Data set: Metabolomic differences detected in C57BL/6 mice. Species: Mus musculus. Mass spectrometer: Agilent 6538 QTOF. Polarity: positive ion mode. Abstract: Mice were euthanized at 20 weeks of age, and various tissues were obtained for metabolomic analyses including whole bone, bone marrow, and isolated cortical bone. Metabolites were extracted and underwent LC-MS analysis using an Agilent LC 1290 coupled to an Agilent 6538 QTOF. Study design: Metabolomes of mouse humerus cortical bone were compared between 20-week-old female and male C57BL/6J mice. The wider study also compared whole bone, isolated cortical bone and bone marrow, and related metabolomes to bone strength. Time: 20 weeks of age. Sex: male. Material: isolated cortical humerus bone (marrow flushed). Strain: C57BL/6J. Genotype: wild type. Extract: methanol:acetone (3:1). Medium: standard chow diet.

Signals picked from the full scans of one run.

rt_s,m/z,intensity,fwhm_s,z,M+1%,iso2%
352,653.543,1.5e3,15,-,-,-
352,228.002,1.4e3,11,-,-,-
352,164.024,1.3e3,5,-,-,-
353,900.545,3.4e3,7,1,55,-
353,885.534,1.9e3,20,-,-,-
353,218.041,1.2e3,19,-,-,-
355,471.122,6.5e3,12,-,-,-
355,288.032,3.2e3,27,-,-,-
355,876.537,3.0e3,8,1,70,-
355,206.020,2.6e3,27,-,-,-
355,440.308,1.8e3,11,-,-,-
355,603.523,1.8e3,14,-,-,-
355,550.318,1.8e3,12,-,-,-
355,214.003,1.2e3,14,-,-,-
355,393.081,1.2e3,16,-,-,-
355,281.839,1.2e3,14,-,-,-
355,215.859,1.2e3,7,-,-,-
356,493.105,2.5e3,14,-,-,-
356,943.471,1.4e3,27,-,-,-
356,395.097,1.4e3,10,-,-,-
356,117.957,1.2e3,16,-,-,-
357,495.123,2.5e3,23,-,-,-
357,916.519,1.7e3,16,-,-,-
357,871.536,1.3e3,11,-,-,-
357,587.112,1.3e3,11,-,-,-
359,826.531,6.0e3,11,1,83,-
359,502.323,5.4e3,14,1,27,-
359,506.353,4.1e3,14,-,-,-
359,912.508,3.8e3,7,-,-,-
359,103.127,2.9e3,29,-,-,-
359,860.606,2.7e3,8,-,-,-
359,868.517,2.2e3,8,1,84,-
359,922.457,2.2e3,12,-,-,-
359,926.485,2.2e3,8,-,-,-
359,974.482,1.9e3,12,-,-,-
359,240.241,1.8e3,22,-,-,-
359,970.468,1.7e3,10,-,-,-
359,256.261,1.4e3,27,-,-,-
359,937.521,1.4e3,7,1,86,-
359,1030.431,1.4e3,10,-,-,-
360,818.591,7.7e3,10,1,34,-
360,473.140,7.6e3,20,1,21,-
360,385.165,7.0e3,10,-,-,-
360,913.517,5.3e3,8,1,87,-
360,835.021,3.6e3,7,1,67,-
360,842.556,3.3e3,5,1,38,-
360,444.749,2.7e3,10,-,-,-
360,848.544,2.7e3,5,-,-,-
360,443.745,2.5e3,10,-,-,-
360,872.545,2.4e3,7,1,53,-
360,850.527,2.1e3,10,1,68,-
360,1014.368,1.9e3,12,-,-,-
360,920.456,1.8e3,16,1,85,-
360,968.455,1.7e3,10,1,58,-
360,980.419,1.4e3,12,-,-,-
360,982.426,1.3e3,8,1,72,-
360,917.537,1.3e3,10,-,-,-
360,1020.388,1.3e3,14,-,-,-
360,1232.318,1.2e3,7,-,-,-
360,849.030,1.2e3,5,-,-,-
360,941.472,1.1e3,33,-,-,-
361,431.746,7.2e3,10,2,57,-
361,898.461,6.3e3,10,-,-,-
361,430.742,5.7e3,11,2,60,-
361,383.161,4.8e3,10,1,36,-
361,432.744,4.5e3,7,-,-,-
361,946.461,4.2e3,8,-,-,-
361,816.573,4.1e3,10,-,-,-
361,902.471,4.0e3,10,1,52,62
361,896.457,3.4e3,14,1,73,-
361,947.481,3.3e3,11,1,69,51
361,387.160,2.9e3,10,-,-,-
361,797.613,2.8e3,7,-,-,-
361,814.556,2.8e3,11,1,77,-
361,971.475,2.6e3,12,1,81,-
361,960.427,2.5e3,11,1,41,-
361,452.158,2.5e3,14,-,-,-
361,198.125,2.5e3,8,-,-,-
361,945.469,2.5e3,10,-,-,-
361,908.484,2.3e3,10,-,-,-
361,948.472,2.3e3,12,1,75,-
361,924.484,2.2e3,16,-,-,-
361,1004.415,2.2e3,10,1,72,-
361,1002.412,2.2e3,11,-,-,-
361,1016.371,2.1e3,11,-,-,-
361,158.066,2.0e3,20,-,-,-
361,884.487,1.8e3,8,-,-,-
361,906.487,1.7e3,10,-,-,-
361,988.463,1.5e3,8,1,98,-
361,905.501,1.4e3,15,-,-,-
361,954.415,1.4e3,14,-,-,-
361,1074.329,1.3e3,11,-,-,-
361,1078.340,1.1e3,8,-,-,-
363,524.265,7.9e3,7,2,43,-
363,513.799,7.2e3,8,2,41,-
363,361.163,3.8e3,8,-,-,-
363,803.527,3.1e3,10,-,-,-
363,359.163,2.4e3,8,-,-,-
363,956.407,2.4e3,8,1,76,99
363,929.492,1.8e3,16,1,90,-
363,923.477,1.7e3,16,-,-,-
363,109.081,1.6e3,42,-,-,-
363,936.431,1.2e3,8,-,-,-
364,779.526,7.8e3,12,-,-,-
364,862.498,5.3e3,10,1,51,-
364,864.511,4.0e3,7,1,82,-
364,1009.562,3.6e3,7,1,78,-
364,528.318,2.4e3,7,-,-,-
364,874.461,2.3e3,5,1,59,95
364,116.069,2.3e3,23,-,-,-
364,1031.439,1.3e3,12,-,-,-
364,989.456,1.3e3,8,-,-,-
364,978.419,1.2e3,8,-,-,-
366,335.159,2.7e3,12,-,-,-
366,420.754,2.6e3,7,-,-,-
366,419.748,2.5e3,10,-,-,-
366,418.744,2.4e3,10,-,-,-
366,925.488,2.2e3,18,-,-,-
366,460.262,2.2e3,37,-,-,-
366,176.141,2.1e3,11,-,-,-
366,175.118,1.7e3,16,-,-,-
367,771.604,5.9e3,7,-,-,-
367,407.744,5.8e3,8,2,51,-
367,504.336,5.2e3,15,-,-,-
367,772.609,4.9e3,5,-,-,-
367,822.546,4.6e3,10,-,-,-
367,476.307,2.9e3,15,-,-,-
367,151.126,2.3e3,31,-,-,-
367,824.562,2.3e3,10,-,-,-
367,868.533,2.1e3,10,-,-,-
367,860.531,1.9e3,16,-,-,-
367,881.502,1.5e3,11,-,-,-
367,628.537,1.4e3,15,-,-,-
367,341.170,1.3e3,8,-,-,-
367,144.137,1.1e3,20,-,-,-
368,840.509,5.2e3,7,1,53,56
368,337.161,5.1e3,10,-,-,-
368,755.536,5.1e3,12,-,-,-
368,766.560,5.0e3,18,1,51,-
368,406.740,3.9e3,8,-,-,-
368,850.460,3.5e3,7,1,76,-
368,335.165,2.8e3,12,-,-,-
368,339.176,2.3e3,8,-,-,-
368,968.382,1.4e3,5,-,-,-
368,753.511,1.2e3,10,-,-,-
368,970.385,1.1e3,7,-,-,-
370,111.940,7.4e3,10,-,-,-
370,192.155,5.7e3,48,-,-,-
370,718.565,4.3e3,10,1,47,-
370,217.097,3.1e3,18,-,-,-
370,752.518,2.1e3,8,-,-,-
370,198.081,2.1e3,10,-,-,-
370,242.039,2.0e3,19,-,-,-
370,395.215,1.9e3,7,-,-,-
371,206.015,1.3e3,16,-,-,-
371,311.162,1.2e3,14,-,-,-
372,720.580,6.3e3,10,1,42,-
372,126.089,4.3e3,64,-,-,-
372,728.509,3.6e3,10,1,54,-
372,814.546,2.5e3,15,-,-,-
372,742.562,2.1e3,14,1,48,-
372,264.024,1.9e3,20,-,-,-
372,236.038,1.6e3,40,-,-,-
372,283.833,1.2e3,30,-,-,-
372,450.289,1.1e3,10,-,-,-
374,159.073,6.0e3,42,-,-,-
374,774.553,1.7e3,14,1,79,-
374,256.127,1.6e3,5,-,-,-
374,328.727,1.2e3,26,-,-,-
374,885.530,1.1e3,15,-,-,-
375,112.046,1.1e3,20,-,-,-
376,546.279,6.7e3,8,1,22,-
376,570.272,5.8e3,19,1,45,-
376,174.143,5.0e3,26,-,-,-
376,790.557,1.9e3,15,-,-,-
376,326.732,1.3e3,11,-,-,-
376,198.860,1.3e3,19,-,-,-
376,140.899,1.2e3,23,-,-,-
376,227.158,1.2e3,12,-,-,-
378,113.068,5.9e3,48,-,-,-
378,535.811,5.4e3,10,2,50,-
378,141.134,3.0e3,50,-,-,-
378,549.828,2.8e3,8,2,58,-
378,254.821,2.2e3,18,-,-,-
378,104.951,2.2e3,22,-,-,-
378,213.139,1.4e3,20,-,-,-
378,281.839,1.3e3,12,-,-,-
378,1053.592,1.2e3,7,-,-,-
378,347.936,1.1e3,11,-,-,-
379,104.954,2.6e3,14,-,-,-
379,524.289,2.0e3,19,-,-,-
379,592.256,2.0e3,25,-,-,-
379,450.282,1.9e3,14,-,-,-
379,875.558,1.4e3,5,-,-,-
379,899.561,1.3e3,12,-,-,-
381,427.292,3.7e3,7,-,-,-
381,853.574,3.6e3,7,1,61,-
381,245.182,1.8e3,7,-,-,-
381,187.140,1.6e3,20,-,-,-
381,289.119,1.4e3,78,-,-,-
